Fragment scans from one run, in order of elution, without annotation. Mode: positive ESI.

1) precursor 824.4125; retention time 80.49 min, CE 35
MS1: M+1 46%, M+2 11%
mz_array: [274.085, 499.490, 556.309, 623.632, 659.422, 695.296, 749.076, 788.391, 805.746, 806.385]
intensity_array: [6, 5, 4, 4, 4, 7, 5, 10, 18, 100]

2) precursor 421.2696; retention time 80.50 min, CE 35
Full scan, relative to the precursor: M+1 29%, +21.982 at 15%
mz_array: [144.049, 210.145, 260.201, 326.363, 368.425, 385.310, 386.317, 403.249, 404.294]
intensity_array: [3, 3, 6, 8, 3, 100, 47, 69, 43]

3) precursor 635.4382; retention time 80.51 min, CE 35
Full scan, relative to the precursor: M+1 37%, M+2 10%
mz_array: [409.445, 585.545, 602.487, 603.445, 617.414]
intensity_array: [4, 17, 29, 7, 100]

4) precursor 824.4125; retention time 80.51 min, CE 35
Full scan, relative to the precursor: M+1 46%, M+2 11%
mz_array: [274.119, 409.294, 518.705, 525.469, 695.399, 788.349, 789.309, 793.546, 806.315, 807.370]
intensity_array: [22, 9, 6, 6, 10, 31, 10, 17, 100, 47]

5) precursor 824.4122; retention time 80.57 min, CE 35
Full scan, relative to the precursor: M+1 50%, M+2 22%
mz_array: [274.136, 517.437, 676.383, 677.538, 694.137, 695.421, 788.652, 796.755, 805.526, 806.264]
intensity_array: [15, 6, 7, 12, 11, 8, 9, 7, 18, 100]

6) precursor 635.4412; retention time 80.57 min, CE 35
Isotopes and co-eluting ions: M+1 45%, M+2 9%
mz_array: [409.381, 585.476, 602.477, 603.575, 617.428]
intensity_array: [8, 23, 23, 6, 100]

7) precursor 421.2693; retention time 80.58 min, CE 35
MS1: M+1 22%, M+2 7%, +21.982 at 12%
mz_array: [143.987, 260.204, 326.277, 368.426, 385.374, 386.352, 403.301, 404.289]
intensity_array: [3, 5, 8, 3, 100, 40, 64, 45]

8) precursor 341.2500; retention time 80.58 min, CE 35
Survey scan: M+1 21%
mz_array: [135.064, 247.305, 323.268]
intensity_array: [4, 6, 100]

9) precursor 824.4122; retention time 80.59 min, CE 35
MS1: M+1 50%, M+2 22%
mz_array: [273.962, 275.124, 409.351, 695.456, 775.803, 789.632, 793.675, 806.390, 807.244, 807.916]
intensity_array: [16, 9, 8, 11, 9, 10, 34, 100, 79, 8]

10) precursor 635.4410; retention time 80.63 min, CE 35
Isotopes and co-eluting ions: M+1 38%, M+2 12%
mz_array: [409.335, 585.427, 602.476, 603.401, 617.417]
intensity_array: [5, 24, 13, 5, 100]

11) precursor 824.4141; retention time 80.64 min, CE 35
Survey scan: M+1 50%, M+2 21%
mz_array: [274.142, 409.331, 569.995, 695.192, 781.657, 788.469, 792.918, 793.738, 806.371, 807.397]
intensity_array: [29, 9, 6, 6, 8, 7, 8, 40, 100, 75]

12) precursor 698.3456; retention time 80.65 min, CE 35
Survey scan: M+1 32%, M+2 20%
mz_array: [391.379, 423.399, 551.417, 569.350, 623.547, 680.532]
intensity_array: [17, 8, 19, 100, 18, 8]

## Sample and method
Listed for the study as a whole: Petroselinum crispum, blank sample
Mass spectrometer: LTQ-FT (Thermo Fisher Scientific)
This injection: tissue: root; treatment: cultivation shelf grown; cultivar: Paramount; organism: Petroselinum crispum
Data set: LC-MS analysis of parsley
